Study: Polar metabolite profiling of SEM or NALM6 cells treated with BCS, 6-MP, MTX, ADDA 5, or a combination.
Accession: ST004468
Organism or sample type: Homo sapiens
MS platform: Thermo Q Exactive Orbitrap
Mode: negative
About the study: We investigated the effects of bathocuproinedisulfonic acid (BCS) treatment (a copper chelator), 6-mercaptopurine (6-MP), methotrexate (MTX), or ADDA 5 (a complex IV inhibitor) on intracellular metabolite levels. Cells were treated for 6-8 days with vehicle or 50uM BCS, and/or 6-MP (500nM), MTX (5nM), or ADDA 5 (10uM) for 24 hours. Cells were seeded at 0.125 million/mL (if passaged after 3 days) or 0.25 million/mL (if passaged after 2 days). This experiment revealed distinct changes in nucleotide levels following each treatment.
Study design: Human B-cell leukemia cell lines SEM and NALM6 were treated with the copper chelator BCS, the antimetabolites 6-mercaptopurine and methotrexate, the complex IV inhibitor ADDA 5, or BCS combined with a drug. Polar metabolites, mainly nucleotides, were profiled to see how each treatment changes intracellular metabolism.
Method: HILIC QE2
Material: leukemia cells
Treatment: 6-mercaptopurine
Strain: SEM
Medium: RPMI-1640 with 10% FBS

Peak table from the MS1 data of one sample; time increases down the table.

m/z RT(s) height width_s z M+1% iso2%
402.995 678 6.2e5 15 1 16 -
190.037 678 2.0e5 18 - - -
346.056 678 1.8e5 27 - - -
245.039 678 1.5e5 6 - - -
423.259 678 1.4e5 15 - - -
128.000 680 1.4e6 10 - - -
135.074 680 6.3e5 4 - - -
99.009 680 5.7e5 12 - - -
104.036 680 3.5e5 12 - - -
319.044 680 1.9e5 14 - - -
422.797 680 1.8e5 6 - - -
211.002 680 1.5e5 12 - - -
308.980 680 1.5e5 19 - - -
363.038 681 3.1e5 21 - - -
576.031 681 1.9e5 10 1 23 -
380.036 681 1.8e5 10 - - -
176.021 681 1.8e5 13 - - -
261.073 681 1.7e5 15 - - -
114.021 681 1.5e5 82 - - -
333.058 681 1.4e5 16 - - -
368.009 682 1.0e6 13 1 18 -
309.047 683 3.9e5 13 1 11 -
362.085 683 3.2e5 28 1 16 -
199.992 683 1.5e5 43 - - -
336.077 683 1.4e5 11 1 28 -
228.997 684 8.6e5 44 - - -
291.083 684 6.3e5 37 - - -
96.960 684 5.3e5 24 - - -
459.001 684 4.0e5 42 1 23 -
391.033 684 3.3e5 15 - - -
422.786 684 1.3e5 22 - - -
335.074 685 8.2e5 15 - - -
132.032 686 1.4e6 13 - - -
175.037 686 9.5e5 13 - - -
357.970 686 7.3e5 15 - - -
241.012 686 4.8e5 13 - - -
88.004 686 3.3e5 144 - - -
135.026 687 7.5e5 10 - - -
134.990 687 3.9e5 13 - - -
317.015 687 3.0e5 14 - - -
372.003 689 2.7e5 15 1 19 -
417.059 689 1.5e5 10 - - -
580.026 689 1.5e5 12 1 33 -
201.053 690 1.2e6 13 - - -
304.982 690 4.6e5 51 - - -
351.057 690 1.5e5 26 - - -
108.005 690 1.4e5 34 - - -
261.949 692 8.5e5 16 - - -
341.073 692 8.3e5 12 - - -
96.960 692 7.6e5 7 - - -
214.017 692 2.5e5 30 - - -
78.959 692 2.3e5 6 - - -
170.011 692 1.9e5 37 - - -
130.016 692 1.4e5 49 - - -
136.037 692 1.4e5 6 - - -
275.041 692 1.3e5 22 - - -
158.011 693 2.2e5 40 - - -
362.997 694 1.4e5 12 - - -
303.084 695 1.1e6 10 1 12 -
285.073 695 7.5e5 10 1 11 -
395.969 696 1.7e6 4 1 7 9
257.981 696 1.1e6 3 1 13 17
396.961 696 8.3e5 3 1 19 -
307.989 696 2.3e5 3 - - -
360.058 696 2.3e5 18 - - -
602.988 696 1.8e5 4 - - -
364.992 696 1.8e5 7 - - -
421.043 696 1.1e6 19 - - -
134.047 696 7.7e5 12 - - -
135.026 696 5.9e5 10 - - -
451.073 696 3.3e5 16 - - -
184.987 696 2.4e5 16 - - -
154.976 696 2.3e5 12 - - -
146.019 696 2.1e5 42 - - -
402.011 697 2.0e5 18 - - -
404.028 698 1.8e6 19 1 14 -
334.010 698 1.2e6 10 - - -
206.031 698 1.0e6 15 - - -
403.032 698 4.9e5 17 - - -
350.054 698 1.9e5 18 - - -
144.032 698 1.9e5 40 - - -
245.031 698 1.5e5 18 - - -
533.088 698 1.3e5 10 - - -
263.022 699 5.8e5 11 - - -
359.074 699 4.9e5 17 - - -
246.991 699 2.6e5 7 - - -
262.025 699 1.5e5 10 - - -
149.010 699 8.3e5 12 - - -
334.023 699 4.7e5 9 1 17 -
72.993 699 4.3e5 19 - - -
368.977 699 2.6e5 10 - - -
293.050 699 2.4e5 25 - - -
421.055 699 1.3e5 17 - - -
188.021 701 6.6e5 39 - - -
135.073 701 3.2e5 4 - - -
277.057 701 2.5e5 13 - - -
365.018 701 2.3e5 12 1 29 14
316.012 701 2.1e5 9 - - -
333.027 701 1.3e5 8 - - -
488.051 702 4.1e5 15 1 21 -
335.043 702 1.8e5 24 - - -
403.045 702 1.3e5 15 - - -
261.966 703 1.4e5 15 - - -
235.046 704 3.1e5 16 - - -
254.980 704 2.8e5 13 - - -
134.990 704 2.7e5 18 - - -
219.063 704 2.6e5 12 - - -
265.056 704 1.6e5 12 - - -
96.960 705 1.0e6 10 - - -
135.027 705 3.3e5 7 - - -
179.021 705 2.0e5 12 - - -
336.026 705 1.4e5 7 - - -
580.956 705 1.4e5 20 - - -
379.966 705 1.3e5 19 - - -
337.022 707 5.2e5 8 1 13 -
440.998 707 4.1e5 8 1 13 -
579.963 707 2.5e5 19 - - -
405.048 707 2.0e5 13 - - -
450.089 707 1.8e5 16 - - -
333.047 707 1.6e5 22 - - -
383.017 707 1.6e5 30 1 37 -
424.042 708 2.1e6 10 - - -
517.997 708 2.5e5 24 - - -
343.031 708 2.0e5 14 - - -
407.047 708 1.3e5 12 - - -
100.988 708 1.7e6 6 1 4 -
99.009 708 5.0e5 6 - - -
365.036 708 3.4e5 14 1 21 12
237.026 708 3.3e5 23 - - -
417.053 708 2.1e5 8 - - -
353.054 708 2.0e5 11 - - -
410.103 708 1.8e5 18 - - -
288.976 708 1.3e5 15 - - -
313.004 709 7.5e5 31 - - -
439.035 709 3.8e5 9 - - -
367.051 709 2.2e5 13 - - -
578.961 710 1.0e6 21 - - -
406.044 710 8.0e5 13 - - -
409.044 710 5.1e5 39 1 16 -
381.079 710 4.2e5 16 - - -
348.058 710 3.0e5 18 - - -
381.049 710 2.7e5 13 1 16 -
285.025 710 2.5e5 13 1 8 -
312.008 710 2.1e5 30 - - -
328.980 710 1.9e5 24 - - -
397.062 710 1.9e5 20 - - -
193.036 710 1.7e5 15 - - -
408.047 710 1.7e5 14 - - -
354.068 710 1.6e5 12 - - -
494.079 710 1.3e5 27 - - -
364.089 710 1.3e5 15 - - -
266.088 710 1.3e5 15 - - -
393.049 710 1.3e5 22 - - -
362.085 711 2.1e6 15 - - -
267.036 711 9.2e5 12 1 11 -
383.064 711 2.3e5 9 1 25 -
290.100 711 2.3e5 13 - - -
460.052 711 2.0e5 12 - - -
148.035 711 2.0e5 16 - - -
546.987 711 1.9e5 18 1 26 -
485.059 711 1.8e5 9 - - -
168.982 711 1.5e5 10 - - -
140.982 711 1.3e5 7 - - -
409.099 712 8.7e5 22 - - -
441.050 712 8.1e5 10 1 16 5
572.123 712 2.5e5 10 - - -
284.990 712 1.7e5 21 - - -
100.988 713 2.0e6 10 - - -
87.009 713 1.9e6 19 - - -
424.055 713 1.3e6 16 - - -
443.014 713 8.5e5 13 1 15 -
99.009 713 5.4e5 72 - - -
423.058 713 3.8e5 15 - - -
318.095 713 1.9e5 13 - - -
363.087 714 2.4e5 15 - - -
279.036 714 2.8e5 12 - - -
197.098 714 1.3e5 54 - - -
737.998 714 1.3e5 12 - - -
439.021 715 1.8e5 11 1 17 -
304.996 715 1.9e6 10 1 9 11
263.022 715 1.0e6 12 1 7 -
336.057 715 8.1e5 18 1 15 -
304.000 715 5.5e5 12 - - -
296.026 715 3.8e5 18 - - -
88.984 715 2.5e5 7 - - -
321.008 715 2.2e5 18 1 20 -
161.028 715 2.1e5 16 - - -
651.077 715 2.0e5 6 1 25 13
232.015 715 1.7e5 10 - - -
611.147 715 1.6e5 12 1 26 -
191.038 715 1.6e5 18 - - -
323.975 715 1.4e5 12 1 36 -
242.031 717 6.8e5 13 - - -
418.960 717 6.2e5 12 1 14 -
233.011 717 5.3e5 12 - - -
88.985 717 4.2e5 6 - - -
235.027 717 3.6e5 16 - - -
222.937 717 3.4e5 13 - - -
89.010 717 3.2e5 10 - - -
278.015 717 3.1e5 19 - - -
338.967 717 2.3e5 16 - - -
416.944 717 1.5e5 17 - - -
173.027 717 1.5e5 16 - - -
244.015 717 1.4e5 12 - - -
308.073 717 1.3e5 6 - - -
322.972 718 1.5e6 12 - - -
89.991 718 1.3e6 15 - - -
128.969 718 9.8e5 15 1 11 16
201.053 718 9.2e5 18 - - -
305.063 718 6.2e5 12 1 12 -
245.011 718 6.0e5 10 1 8 -
221.939 718 4.0e5 12 - - -
88.966 718 3.5e5 15 - - -
202.942 718 3.4e5 13 - - -
617.155 718 3.3e5 11 1 22 6
262.025 718 2.8e5 12 - - -
277.018 718 1.9e5 18 - - -
144.947 718 1.7e5 12 - - -
320.993 718 1.6e5 16 1 32 -
617.956 718 1.6e5 13 - - -
539.003 718 1.5e5 10 - - -
132.000 718 1.3e5 15 - - -
290.948 720 6.8e5 12 1 13 -
132.996 720 5.6e5 13 - - -
90.992 720 5.5e5 15 - - -
226.933 720 5.0e5 12 - - -
154.949 720 4.2e5 13 - - -
340.982 720 4.0e5 15 1 18 -
300.914 720 3.7e5 9 - - -
200.954 720 3.5e5 12 - - -
149.956 720 3.1e5 13 - - -
345.058 720 3.1e5 21 - - -
204.980 720 3.0e5 12 - - -
410.991 720 1.8e5 12 - - -
270.992 721 1.7e5 19 - - -
364.053 721 1.5e6 15 1 16 4
292.068 721 5.8e5 21 - - -
299.916 721 4.7e5 12 1 20 -
219.063 721 3.5e5 13 - - -
103.004 721 3.2e5 48 - - -
588.076 721 3.1e5 12 1 22 -
309.047 721 2.3e5 18 - - -
304.012 721 2.1e5 13 - - -
273.006 721 1.9e5 18 - - -
215.057 721 1.6e5 18 - - -
155.036 721 1.5e5 19 - - -
273.062 721 1.4e5 15 - - -
110.971 723 3.4e5 18 - - -
263.052 723 2.1e5 13 - - -
200.966 723 2.1e5 18 - - -
376.895 723 2.0e5 10 - - -
210.973 724 2.6e5 16 - - -
289.001 724 1.8e5 17 - - -
96.960 726 2.2e6 9 - - -
88.991 726 2.7e5 13 - - -
288.950 726 1.9e5 14 - - -
203.021 729 1.4e5 16 - - -
261.073 729 1.3e5 15 - - -
78.959 730 1.7e5 15 - - -
418.030 730 1.5e5 22 - - -
594.927 732 3.4e5 11 1 24 17
252.961 732 1.3e5 3 - - -
118.943 733 2.8e5 45 - - -
443.026 733 1.3e5 12 - - -
473.069 733 1.3e5 45 - - -
231.015 735 2.5e5 18 - - -
235.010 735 8.1e5 12 - - -
320.063 735 4.0e5 18 1 13 -
306.998 735 1.6e5 15 - - -
392.904 736 3.5e5 16 1 17 17
504.930 736 1.6e6 15 1 24 15
194.928 736 7.2e5 14 - - -
142.016 736 3.9e5 20 - - -
216.910 736 3.4e5 29 - - -
460.052 736 3.0e5 12 1 17 -
442.017 736 2.9e5 18 - - -
611.114 736 2.6e5 18 - - -
111.021 736 2.0e5 20 - - -
98.956 736 1.9e5 20 - - -
302.967 736 1.7e5 12 - - -
602.899 736 1.3e5 14 - - -
362.085 738 8.6e5 15 1 14 -
402.995 738 6.6e5 16 1 10 -
433.030 738 1.3e5 24 - - -
251.962 738 8.5e5 15 2 20 -
186.005 738 6.7e5 17 1 7 -
78.959 738 2.1e5 8 - - -
272.041 738 1.4e5 15 - - -
463.004 738 1.2e5 14 - - -
492.932 739 2.3e5 15 - - -
174.042 739 2.2e5 14 - - -
391.033 739 1.6e5 33 - - -
123.010 741 1.2e6 15 1 7 -
125.026 741 8.7e5 17 - - -
365.037 741 2.7e5 18 1 17 -
440.049 741 2.5e5 12 - - -
415.956 742 2.6e5 16 - - -
316.031 742 1.5e5 15 - - -
124.018 742 2.0e6 12 1 6 -
216.016 742 1.8e6 17 1 8 2
133.016 742 1.1e6 46 - - -
290.968 742 7.0e5 12 1 6 -
305.063 742 3.1e5 12 1 14 -
318.047 742 2.4e5 16 - - -
438.034 742 1.7e5 13 - - -
197.977 742 1.3e5 6 - - -
244.047 747 4.5e5 11 1 9 -
422.039 748 2.5e5 27 1 16 -
604.071 750 1.7e5 12 1 24 -
361.053 750 1.6e5 12 1 12 -
163.026 750 2.2e6 15 1 5 -
338.989 750 4.0e5 24 1 9 -
289.068 750 2.3e5 12 1 13 -
310.989 751 2.5e5 15 - - -
360.069 753 2.6e5 15 - - -
481.978 755 1.5e6 17 1 12 4
363.018 755 5.7e5 14 1 11 3
477.100 755 3.5e5 16 - - -
453.089 755 1.7e5 34 1 21 -
277.057 755 1.5e5 17 - - -
503.946 756 3.6e5 15 1 26 -
449.058 757 2.5e5 18 1 22 -
344.977 758 2.8e5 12 - - -
402.012 758 2.1e5 17 - - -
197.913 758 1.4e5 27 - - -
251.470 759 4.5e5 15 - - -
359.026 759 2.6e5 15 - - -
219.015 759 2.2e5 14 - - -
333.047 759 1.8e5 38 1 6 -
110.992 761 1.1e6 8 - - -
421.063 761 4.1e5 18 - - -
363.038 761 2.7e5 22 - - -
201.041 761 2.2e5 20 - - -
379.033 761 2.0e5 12 - - -
381.049 762 9.0e5 14 - - -
382.063 762 8.3e5 12 - - -
337.042 762 4.5e5 30 - - -
274.057 762 2.9e5 15 - - -
153.991 762 2.8e5 6 - - -
380.052 762 2.1e5 15 - - -
251.971 762 1.2e5 15 - - -
335.062 764 1.1e6 77 - - -
247.010 764 5.2e5 14 - - -
197.971 764 2.8e5 9 - - -
184.026 764 2.0e5 9 - - -
335.026 764 1.4e5 21 - - -
338.073 764 1.3e5 23 - - -
108.005 765 2.0e6 8 - - -
378.028 765 1.4e6 12 - - -
87.009 765 6.2e5 21 - - -
153.991 765 4.9e5 8 - - -
304.079 765 4.1e5 9 - - -
166.016 765 2.4e5 15 - - -
286.068 765 2.4e5 8 1 5 -
94.996 765 1.4e5 12 - - -
164.019 765 1.3e5 14 - - -
360.058 766 3.0e5 15 - - -
352.052 766 1.3e5 26 - - -
395.969 767 1.5e6 3 1 7 12
257.981 767 9.9e5 3 1 19 28
219.969 767 5.3e5 17 - - -
391.033 767 2.8e5 4 - - -
140.037 767 2.5e5 15 - - -
364.991 767 2.2e5 3 1 33 -
308.981 767 2.1e5 4 - - -
169.015 767 2.1e5 23 - - -
177.030 767 1.7e5 6 - - -
110.001 767 1.5e5 14 - - -
286.919 767 1.5e5 35 - - -
289.020 767 1.4e5 15 - - -
111.996 767 1.4e5 11 - - -
390.068 768 4.4e5 14 1 20 -
151.995 768 2.2e6 14 - - -
198.987 768 1.2e6 17 - - -
136.995 768 9.0e5 14 - - -
319.031 768 8.8e5 12 1 16 -
138.987 768 6.0e5 17 - - -
108.993 768 5.9e5 14 - - -
107.992 768 5.3e5 17 - - -
458.903 768 3.4e5 17 1 22 42
96.004 768 2.3e5 11 - - -
330.047 768 2.2e5 14 1 27 -
109.009 768 2.2e5 11 - - -
291.036 768 2.0e5 15 - - -
317.936 768 1.6e5 12 - - -
219.052 768 1.5e5 23 - - -
126.987 768 1.4e5 14 - - -
257.031 768 1.3e5 6 - - -
205.161 768 1.3e5 290 - - -
110.992 770 1.8e6 12 - - -
135.988 770 1.0e6 12 - - -
108.000 770 7.4e5 14 - - -
214.986 770 5.0e5 15 - - -
197.972 770 4.4e5 8 - - -
153.947 770 4.1e5 14 - - -
418.963 770 3.1e5 11 - - -
167.990 770 2.4e5 18 - - -
229.977 770 1.9e5 11 - - -
233.031 770 1.8e5 11 - - -
351.057 770 1.7e5 15 - - -
